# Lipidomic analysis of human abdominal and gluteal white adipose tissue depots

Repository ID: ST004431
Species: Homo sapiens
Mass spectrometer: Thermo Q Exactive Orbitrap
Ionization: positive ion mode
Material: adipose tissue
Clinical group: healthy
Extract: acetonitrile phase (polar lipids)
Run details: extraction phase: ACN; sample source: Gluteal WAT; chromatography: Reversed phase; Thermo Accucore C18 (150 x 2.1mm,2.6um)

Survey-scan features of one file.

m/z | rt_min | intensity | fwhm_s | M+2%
379.2359 | 5.13 | 2.5e5 | 24 | -
408.3096 | 5.13 | 1.8e5 | 45 | -
492.8855 | 5.13 | 1.2e5 | 345 | -
447.2232 | 5.13 | 1.1e5 | 19 | -
700.5585 | 5.17 | 1.9e5 | 21 | -
519.0439 | 5.17 | 1.5e5 | 56 | -
458.4212 | 5.17 | 1.0e5 | 16 | -
504.7029 | 5.17 | 9.8e4 | 73 | -
422.3852 | 5.17 | 8.5e4 | 51 | -
298.2462 | 5.17 | 6.1e4 | 21 | -
656.5313 | 5.22 | 2.0e5 | 13 | -
267.1723 | 5.22 | 1.0e5 | 124 | -
514.3756 | 5.22 | 6.1e4 | 24 | -
317.3056 | 5.26 | 1.0e5 | 75 | -
298.3109 | 5.26 | 8.5e4 | 16 | -
421.3365 | 5.26 | 8.3e4 | 48 | -
395.3893 | 5.26 | 7.9e4 | 19 | -
259.1330 | 5.26 | 5.7e4 | 16 | -
612.5050 | 5.30 | 2.2e5 | 16 | -
616.9617 | 5.30 | 1.3e5 | 62 | -
678.4721 | 5.30 | 7.8e4 | 19 | -
395.2887 | 5.30 | 6.2e4 | 21 | -
545.4623 | 5.30 | 5.9e4 | 83 | -
565.4055 | 5.35 | 4.0e5 | 14 | -
372.3478 | 5.35 | 1.3e5 | 11 | -
414.8683 | 5.35 | 8.1e4 | 121 | -
561.8666 | 5.35 | 6.8e4 | 116 | -
374.0637 | 5.35 | 5.7e4 | 30 | -
436.3116 | 5.35 | 5.4e4 | 24 | -
640.3945 | 5.40 | 3.0e5 | 375 | -
759.5706 | 5.40 | 1.0e5 | 11 | -
483.3454 | 5.44 | 5.0e5 | 11 | -
584.4538 | 5.44 | 4.5e5 | 8 | -
568.4279 | 5.44 | 3.3e5 | 11 | -
568.4788 | 5.44 | 2.2e5 | 14 | -
310.3110 | 5.44 | 1.8e5 | 11 | -
359.2055 | 5.44 | 8.7e4 | 361 | -
334.8762 | 5.44 | 6.1e4 | 24 | -
481.8746 | 5.49 | 3.2e5 | 30 | -
566.4106 | 5.49 | 2.6e5 | 16 | -
